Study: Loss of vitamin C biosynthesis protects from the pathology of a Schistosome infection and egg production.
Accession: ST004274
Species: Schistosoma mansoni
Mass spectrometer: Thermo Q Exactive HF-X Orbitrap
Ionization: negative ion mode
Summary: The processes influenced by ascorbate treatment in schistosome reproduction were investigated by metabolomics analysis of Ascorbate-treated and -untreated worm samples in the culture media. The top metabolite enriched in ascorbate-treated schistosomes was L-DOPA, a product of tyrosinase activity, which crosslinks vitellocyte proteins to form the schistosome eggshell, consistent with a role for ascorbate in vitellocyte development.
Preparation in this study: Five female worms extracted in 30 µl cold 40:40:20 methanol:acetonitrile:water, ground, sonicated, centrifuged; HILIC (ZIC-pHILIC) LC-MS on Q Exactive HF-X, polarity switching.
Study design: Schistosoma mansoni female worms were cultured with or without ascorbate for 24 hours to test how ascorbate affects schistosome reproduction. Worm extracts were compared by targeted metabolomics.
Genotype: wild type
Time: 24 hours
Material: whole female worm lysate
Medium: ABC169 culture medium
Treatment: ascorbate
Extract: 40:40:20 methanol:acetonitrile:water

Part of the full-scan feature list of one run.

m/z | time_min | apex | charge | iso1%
174.937 | 10.30 | 1.8e6 | - | -
135.971 | 10.30 | 1.2e6 | - | -
270.926 | 10.30 | 5.4e5 | - | -
90.995 | 10.30 | 2.6e5 | - | -
253.914 | 10.30 | 1.4e5 | - | -
290.957 | 10.30 | 9.5e4 | - | -
241.003 | 10.30 | 9.2e4 | - | -
141.019 | 10.30 | 8.3e4 | - | -
218.944 | 10.32 | 3.7e5 | - | -
200.945 | 10.32 | 2.6e5 | - | -
225.419 | 10.32 | 1.7e5 | - | -
165.024 | 10.32 | 1.7e5 | - | -
276.847 | 10.32 | 1.7e5 | - | -
254.911 | 10.32 | 1.2e5 | - | -
330.892 | 10.32 | 9.8e4 | - | -
172.970 | 10.32 | 9.1e4 | - | -
254.865 | 10.34 | 1.4e5 | - | -
198.992 | 10.34 | 1.2e5 | - | -
176.934 | 10.34 | 1.2e5 | - | -
255.157 | 10.34 | 9.9e4 | - | -
88.988 | 10.36 | 7.0e5 | - | -
576.757 | 10.36 | 1.4e5 | - | -
111.947 | 10.36 | 8.4e4 | - | -
96.958 | 10.38 | 2.1e6 | 1 | 14
179.056 | 10.38 | 1.6e6 | - | -
96.943 | 10.38 | 1.0e6 | - | -
96.954 | 10.38 | 6.7e5 | - | -
456.808 | 10.38 | 5.0e5 | - | -
168.981 | 10.38 | 4.8e5 | - | -
259.840 | 10.38 | 1.9e5 | - | -
194.911 | 10.38 | 1.8e5 | - | -
194.942 | 10.38 | 1.2e5 | - | -
338.835 | 10.38 | 1.1e5 | - | -
255.308 | 10.38 | 1.0e5 | - | -
136.048 | 10.38 | 8.7e4 | - | -
97.959 | 10.40 | 1.6e6 | - | -
254.894 | 10.40 | 5.9e5 | - | -
472.782 | 10.40 | 5.7e5 | - | -
314.877 | 10.40 | 3.8e5 | - | -
225.421 | 10.40 | 3.1e5 | - | -
330.851 | 10.40 | 2.9e5 | - | -
308.048 | 10.40 | 2.2e5 | - | -
450.800 | 10.40 | 2.2e5 | - | -
98.974 | 10.40 | 1.7e5 | - | -
330.842 | 10.40 | 1.7e5 | - | -
314.865 | 10.40 | 1.5e5 | - | -
300.492 | 10.40 | 1.2e5 | - | -
180.067 | 10.40 | 1.1e5 | - | -
218.914 | 10.40 | 1.1e5 | - | -
223.029 | 10.40 | 1.0e5 | - | -
144.992 | 10.40 | 9.3e4 | - | -
77.815 | 10.40 | 8.7e4 | - | -
232.883 | 10.41 | 1.8e6 | - | -
176.917 | 10.41 | 1.8e6 | - | -
79.957 | 10.41 | 1.5e6 | - | -
118.942 | 10.41 | 1.4e6 | - | -
195.927 | 10.41 | 1.2e6 | 1 | 13
352.833 | 10.41 | 7.0e5 | - | -
218.905 | 10.41 | 5.2e5 | - | -
134.916 | 10.41 | 3.6e5 | - | -
198.919 | 10.41 | 2.4e5 | - | -
218.886 | 10.41 | 2.3e5 | - | -
414.820 | 10.41 | 2.1e5 | - | -
436.802 | 10.41 | 1.7e5 | - | -
292.895 | 10.41 | 1.7e5 | - | -
338.855 | 10.41 | 1.6e5 | - | -
98.937 | 10.41 | 1.6e5 | - | -
276.876 | 10.41 | 1.4e5 | - | -
121.039 | 10.41 | 1.3e5 | - | -
354.829 | 10.41 | 1.3e5 | - | -
368.807 | 10.41 | 1.1e5 | - | -
77.826 | 10.41 | 1.1e5 | - | -
156.927 | 10.41 | 1.0e5 | - | -
181.054 | 10.41 | 8.7e4 | - | -
336.859 | 10.43 | 1.1e6 | - | -
236.884 | 10.43 | 4.1e5 | - | -
119.011 | 10.43 | 2.0e5 | - | -
96.709 | 10.43 | 1.8e5 | - | -
97.212 | 10.43 | 1.6e5 | - | -
198.927 | 10.43 | 1.5e5 | - | -
156.939 | 10.43 | 1.4e5 | - | -
217.909 | 10.43 | 1.3e5 | - | -
474.778 | 10.43 | 1.1e5 | - | -
77.849 | 10.43 | 9.6e4 | - | -
234.882 | 10.43 | 9.5e4 | - | -
96.962 | 10.45 | 1.4e6 | - | -
96.963 | 10.45 | 1.0e6 | - | -
194.979 | 10.45 | 6.4e5 | - | -
194.922 | 10.45 | 6.0e5 | - | -
178.963 | 10.45 | 4.6e5 | - | -
488.756 | 10.45 | 1.9e5 | - | -
194.945 | 10.45 | 1.9e5 | - | -
592.731 | 10.45 | 1.8e5 | - | -
434.826 | 10.45 | 1.4e5 | - | -
234.879 | 10.45 | 1.2e5 | - | -
294.887 | 10.45 | 1.1e5 | - | -
96.978 | 10.47 | 1.2e6 | - | -
194.933 | 10.47 | 7.0e5 | - | -
96.966 | 10.47 | 6.6e5 | - | -
194.937 | 10.47 | 2.3e5 | - | -
109.041 | 10.47 | 1.7e5 | - | -
194.977 | 10.49 | 6.3e5 | - | -
122.025 | 10.49 | 2.4e5 | - | -
194.918 | 10.49 | 1.8e5 | - | -
72.993 | 10.49 | 1.1e5 | - | -
131.071 | 10.49 | 1.0e5 | - | -
101.061 | 10.51 | 2.0e6 | - | -
75.009 | 10.51 | 3.5e5 | - | -
196.885 | 10.51 | 2.9e5 | - | -
254.865 | 10.51 | 1.8e5 | - | -
175.937 | 10.51 | 1.6e5 | - | -
358.841 | 10.51 | 1.4e5 | - | -
180.942 | 10.51 | 1.1e5 | - | -
380.015 | 10.51 | 1.1e5 | - | -
164.012 | 10.51 | 9.4e4 | - | -
604.070 | 10.53 | 7.0e5 | 1 | 15
218.944 | 10.53 | 4.3e5 | - | -
238.891 | 10.53 | 2.0e5 | - | -
312.894 | 10.53 | 1.2e5 | - | -
217.948 | 10.53 | 1.0e5 | - | -
177.040 | 10.53 | 1.0e5 | - | -
346.056 | 10.53 | 1.0e5 | - | -
138.971 | 10.55 | 1.7e6 | - | -
252.915 | 10.55 | 1.4e6 | - | -
264.943 | 10.55 | 2.3e5 | - | -
276.847 | 10.55 | 1.7e5 | - | -
254.911 | 10.55 | 1.6e5 | - | -
253.915 | 10.55 | 1.5e5 | - | -
180.981 | 10.55 | 8.3e4 | - | -
88.040 | 10.57 | 2.0e6 | - | -
270.926 | 10.57 | 5.9e5 | - | -
216.919 | 10.57 | 1.7e5 | - | -
260.873 | 10.57 | 1.4e5 | - | -
134.047 | 10.59 | 1.0e6 | - | -
261.073 | 10.59 | 6.9e5 | - | -
164.980 | 10.59 | 3.5e5 | - | -
291.084 | 10.59 | 2.8e5 | - | -
165.015 | 10.59 | 2.5e5 | - | -
205.035 | 10.59 | 1.6e5 | - | -
288.950 | 10.59 | 1.3e5 | - | -
153.031 | 10.59 | 9.6e4 | - | -
288.960 | 10.59 | 9.4e4 | - | -
247.057 | 10.61 | 1.3e6 | 1 | 7
229.047 | 10.61 | 4.3e5 | - | -
272.883 | 10.61 | 1.9e5 | - | -
165.023 | 10.61 | 1.9e5 | - | -
535.081 | 10.61 | 1.1e5 | - | -
202.943 | 10.61 | 9.1e4 | - | -
101.061 | 10.63 | 2.0e6 | - | -
172.958 | 10.63 | 9.8e5 | - | -
306.077 | 10.63 | 4.2e5 | - | -
170.997 | 10.63 | 1.4e5 | - | -
113.036 | 10.63 | 1.3e5 | - | -
174.947 | 10.63 | 1.0e5 | - | -
96.970 | 10.64 | 1.4e6 | - | -
191.020 | 10.64 | 9.2e5 | - | -
132.030 | 10.64 | 1.5e5 | - | -
339.200 | 10.64 | 8.8e4 | - | -
154.062 | 10.66 | 1.3e6 | 1 | 7
165.023 | 10.66 | 2.3e5 | - | -
258.921 | 10.66 | 1.8e5 | - | -
170.833 | 10.66 | 1.3e5 | - | -
139.007 | 10.66 | 9.2e4 | - | -
168.836 | 10.66 | 8.4e4 | - | -
208.935 | 10.68 | 3.7e5 | - | -
210.932 | 10.68 | 1.6e5 | - | -
195.906 | 10.68 | 1.6e5 | - | -
255.228 | 10.68 | 1.2e5 | - | -
174.041 | 10.68 | 9.1e4 | - | -
137.024 | 10.70 | 1.5e5 | - | -
194.906 | 10.72 | 9.8e5 | - | -
165.058 | 10.72 | 4.1e5 | - | -
358.089 | 10.72 | 1.4e5 | - | -
78.959 | 10.74 | 1.1e6 | - | -
216.981 | 10.74 | 6.3e5 | - | -
165.015 | 10.74 | 3.3e5 | - | -
244.952 | 10.74 | 2.1e5 | - | -
120.035 | 10.74 | 1.8e5 | - | -
125.900 | 10.74 | 1.2e5 | - | -
340.924 | 10.74 | 1.1e5 | - | -
296.998 | 10.74 | 1.1e5 | - | -
140.035 | 10.74 | 9.1e4 | - | -
154.062 | 10.76 | 1.2e6 | - | -
166.975 | 10.76 | 1.0e6 | - | -
275.018 | 10.76 | 9.2e5 | 1 | 7
144.975 | 10.76 | 1.2e5 | - | -
463.999 | 10.78 | 3.4e5 | - | -
325.520 | 10.78 | 1.3e5 | - | -
479.973 | 10.78 | 1.1e5 | - | -
652.046 | 10.78 | 9.7e4 | - | -
255.225 | 10.78 | 8.8e4 | - | -
96.960 | 10.80 | 9.9e5 | - | -
94.030 | 10.80 | 8.4e4 | - | -
402.995 | 10.82 | 1.5e5 | - | -
168.999 | 10.84 | 2.5e5 | - | -
281.972 | 10.84 | 2.1e5 | - | -
158.970 | 10.84 | 1.4e5 | - | -
564.952 | 10.84 | 1.3e5 | - | -
253.218 | 10.84 | 9.8e4 | - | -
251.962 | 10.86 | 1.5e5 | - | -
167.025 | 10.86 | 1.5e5 | - | -
184.986 | 10.86 | 1.1e5 | - | -
178.973 | 10.86 | 1.1e5 | - | -
191.001 | 10.86 | 9.3e4 | - | -
372.971 | 10.88 | 9.8e5 | - | -
482.961 | 10.88 | 6.3e5 | 1 | 12
119.059 | 10.88 | 1.7e5 | - | -
504.943 | 10.88 | 8.3e4 | - | -
191.069 | 10.90 | 1.0e6 | 1 | 6
191.015 | 10.90 | 8.6e5 | - | -
166.054 | 10.90 | 6.2e5 | - | -
94.993 | 10.90 | 1.3e5 | - | -
114.936 | 10.90 | 1.0e5 | - | -
374.968 | 10.90 | 9.3e4 | - | -
293.997 | 10.91 | 1.3e6 | - | -
138.020 | 10.91 | 1.3e5 | - | -
290.968 | 10.91 | 1.1e5 | - | -
136.892 | 10.91 | 8.5e4 | - | -
101.061 | 10.93 | 2.1e6 | - | -
191.026 | 10.93 | 3.7e5 | - | -
371.974 | 10.93 | 2.6e5 | - | -
310.966 | 10.93 | 1.7e5 | - | -
191.029 | 10.93 | 1.6e5 | - | -
405.029 | 10.93 | 1.3e5 | - | -
132.982 | 10.93 | 1.2e5 | - | -
273.023 | 10.93 | 1.0e5 | - | -
273.010 | 10.95 | 7.0e5 | - | -
168.999 | 10.95 | 5.1e5 | 1 | 16
147.030 | 10.95 | 3.5e5 | - | -
295.993 | 10.95 | 2.4e5 | - | -
310.979 | 10.95 | 2.0e5 | - | -
228.976 | 10.95 | 1.3e5 | - | -
385.975 | 10.95 | 1.1e5 | - | -
255.157 | 10.95 | 1.0e5 | - | -
203.023 | 10.95 | 1.0e5 | - | -
110.987 | 10.95 | 9.3e4 | - | -
141.019 | 10.95 | 9.1e4 | - | -
308.978 | 10.95 | 8.6e4 | - | -
257.925 | 10.95 | 8.6e4 | - | -
87.009 | 10.97 | 1.2e6 | 1 | 4
154.966 | 10.97 | 7.6e5 | - | -
165.022 | 10.97 | 3.1e5 | - | -
174.992 | 10.97 | 2.1e5 | - | -
217.016 | 10.97 | 1.9e5 | - | -
225.420 | 10.97 | 1.7e5 | - | -
100.986 | 10.97 | 1.6e5 | - | -
373.970 | 10.97 | 1.3e5 | - | -
213.002 | 10.99 | 3.2e5 | - | -
481.977 | 10.99 | 2.3e5 | - | -
281.480 | 10.99 | 1.6e5 | - | -
275.008 | 10.99 | 9.9e4 | - | -
402.011 | 10.99 | 8.9e4 | - | -
306.961 | 10.99 | 8.9e4 | - | -
288.988 | 10.99 | 8.8e4 | - | -
87.009 | 11.01 | 1.3e6 | - | -
191.068 | 11.01 | 9.7e5 | - | -
191.024 | 11.01 | 7.4e5 | 1 | 17
232.988 | 11.01 | 1.2e5 | - | -
154.999 | 11.01 | 1.1e5 | - | -
131.083 | 11.03 | 9.4e5 | - | -
85.029 | 11.03 | 7.5e5 | - | -
198.954 | 11.03 | 1.3e5 | - | -
191.003 | 11.03 | 1.3e5 | - | -
276.932 | 11.03 | 1.2e5 | - | -
126.020 | 11.03 | 9.7e4 | - | -
191.028 | 11.05 | 1.9e5 | - | -
336.899 | 11.05 | 1.6e5 | - | -
137.996 | 11.05 | 1.2e5 | - | -
190.970 | 11.07 | 7.3e5 | - | -
114.980 | 11.07 | 9.7e4 | - | -
119.011 | 11.09 | 1.6e5 | - | -
103.040 | 11.09 | 9.1e4 | - | -
164.979 | 11.11 | 2.7e5 | - | -
87.009 | 11.13 | 8.4e5 | - | -
241.012 | 11.13 | 1.5e5 | - | -
225.421 | 11.13 | 8.3e4 | - | -
213.086 | 11.14 | 1.1e5 | - | -
88.004 | 11.16 | 2.8e5 | - | -
371.539 | 11.16 | 1.6e5 | 2 | 23
94.993 | 11.16 | 1.4e5 | - | -
129.019 | 11.18 | 2.1e6 | 1 | 4
179.056 | 11.18 | 1.4e6 | - | -
85.029 | 11.18 | 1.0e6 | 1 | 4
165.022 | 11.18 | 2.5e5 | - | -
77.040 | 11.18 | 9.6e4 | - | -
255.237 | 11.20 | 2.7e5 | - | -
165.059 | 11.20 | 2.5e5 | - | -
202.943 | 11.20 | 9.3e4 | - | -
101.061 | 11.22 | 2.0e6 | - | -
238.870 | 11.22 | 5.9e5 | - | -
160.893 | 11.22 | 2.5e5 | - | -
156.895 | 11.22 | 2.3e5 | - | -
147.030 | 11.22 | 1.5e5 | - | -
248.973 | 11.22 | 9.6e4 | - | -
412.887 | 11.22 | 9.2e4 | - | -
316.848 | 11.22 | 8.7e4 | - | -
240.871 | 11.24 | 9.2e5 | - | -
360.971 | 11.24 | 7.3e5 | - | -
237.871 | 11.24 | 6.2e5 | - | -
234.872 | 11.24 | 5.3e5 | - | -
162.894 | 11.24 | 4.2e5 | - | -
236.871 | 11.24 | 3.6e5 | - | -
242.873 | 11.24 | 3.4e5 | - | -
239.872 | 11.24 | 3.1e5 | - | -
159.894 | 11.24 | 3.0e5 | - | -
161.894 | 11.24 | 1.7e5 | - | -
164.895 | 11.24 | 1.6e5 | - | -
158.893 | 11.24 | 1.5e5 | - | -
414.887 | 11.24 | 1.5e5 | - | -
318.848 | 11.24 | 1.3e5 | - | -
411.888 | 11.24 | 1.0e5 | - | -
475.168 | 11.24 | 9.2e4 | - | -
376.945 | 11.26 | 3.1e5 | - | -
165.015 | 11.26 | 2.4e5 | - | -
101.061 | 11.28 | 2.0e6 | - | -
165.058 | 11.28 | 2.2e5 | - | -
76.970 | 11.28 | 1.8e5 | - | -
255.225 | 11.28 | 8.8e4 | - | -
94.981 | 11.34 | 2.3e6 | - | -
165.015 | 11.34 | 2.6e5 | - | -
175.025 | 11.34 | 1.4e5 | - | -
156.991 | 11.36 | 1.6e6 | - | -
141.019 | 11.36 | 9.0e4 | - | -
88.040 | 11.38 | 1.6e6 | - | -
369.000 | 11.40 | 1.9e5 | - | -
485.199 | 11.43 | 1.0e6 | 1 | 19
255.309 | 11.43 | 1.1e5 | - | -
159.066 | 11.45 | 1.0e5 | - | -
191.017 | 11.47 | 1.8e5 | - | -
301.483 | 11.51 | 3.7e5 | 2 | 20
165.059 | 11.51 | 3.6e5 | - | -
442.017 | 11.51 | 2.9e5 | - | -
194.958 | 11.51 | 1.1e5 | - | -
191.024 | 11.53 | 2.5e5 | - | -
603.974 | 11.53 | 2.0e5 | - | -
240.871 | 11.53 | 1.3e5 | - | -
543.965 | 11.53 | 1.3e5 | - | -
121.055 | 11.53 | 9.5e4 | - | -
190.972 | 11.53 | 8.9e4 | - | -
302.482 | 11.53 | 8.6e4 | - | -
156.991 | 11.55 | 1.7e6 | - | -
521.983 | 11.55 | 1.1e6 | 1 | 12
135.971 | 11.55 | 9.3e5 | - | -
156.005 | 11.55 | 1.7e5 | - | -
543.953 | 11.55 | 1.4e5 | - | -
101.024 | 11.57 | 1.1e6 | - | -
164.980 | 11.57 | 3.8e5 | - | -
271.473 | 11.57 | 3.1e5 | 2 | 19
165.024 | 11.57 | 2.6e5 | - | -
121.005 | 11.57 | 1.3e5 | - | -
114.936 | 11.57 | 1.0e5 | - | -
116.930 | 11.57 | 9.9e4 | - | -
126.031 | 11.63 | 8.7e4 | - | -
462.067 | 11.65 | 1.4e5 | - | -
230.530 | 11.65 | 1.3e5 | - | -
283.261 | 11.65 | 8.9e4 | - | -
255.230 | 11.67 | 1.6e5 | - | -
316.890 | 11.67 | 8.8e4 | - | -
134.895 | 11.68 | 1.7e6 | - | -
136.892 | 11.68 | 4.1e5 | - | -
114.934 | 11.68 | 3.0e5 | - | -
196.903 | 11.68 | 2.7e5 | - | -
170.833 | 11.68 | 1.8e5 | - | -
323.146 | 11.68 | 1.8e5 | - | -
135.895 | 11.68 | 1.7e5 | - | -
147.030 | 11.70 | 1.5e5 | - | -
255.237 | 11.72 | 3.1e5 | - | -
156.991 | 11.74 | 1.5e6 | - | -
119.060 | 11.74 | 1.3e5 | - | -
181.009 | 11.76 | 2.2e5 | - | -
350.861 | 11.76 | 2.0e5 | - | -
225.419 | 11.76 | 1.1e5 | - | -
216.854 | 11.78 | 2.0e5 | - | -
116.972 | 11.78 | 1.6e5 | - | -
194.856 | 11.78 | 1.3e5 | - | -
255.225 | 11.78 | 8.4e4 | - | -
195.906 | 11.80 | 2.1e6 | - | -
165.015 | 11.80 | 2.6e5 | - | -
176.895 | 11.80 | 1.4e5 | - | -
194.901 | 11.80 | 1.2e5 | - | -
194.911 | 11.80 | 1.0e5 | - | -
116.905 | 11.80 | 8.4e4 | - | -
166.023 | 11.82 | 2.3e6 | - | -
196.905 | 11.82 | 2.2e5 | - | -
118.927 | 11.82 | 1.9e5 | - | -
579.027 | 11.82 | 1.7e5 | - | -
172.958 | 11.84 | 1.3e6 | - | -
262.955 | 11.86 | 1.4e5 | - | -
246.981 | 11.86 | 1.4e5 | - | -
220.945 | 11.86 | 1.2e5 | - | -
99.009 | 11.88 | 1.9e5 | - | -
156.991 | 11.90 | 1.6e6 | - | -
191.024 | 11.90 | 9.9e4 | - | -
165.058 | 11.92 | 3.5e5 | - | -
165.016 | 11.94 | 1.8e5 | - | -
93.035 | 11.94 | 1.6e5 | - | -
158.970 | 11.94 | 1.3e5 | - | -
168.836 | 11.94 | 1.2e5 | - | -
172.830 | 11.94 | 1.1e5 | - | -
196.984 | 11.94 | 8.5e4 | - | -
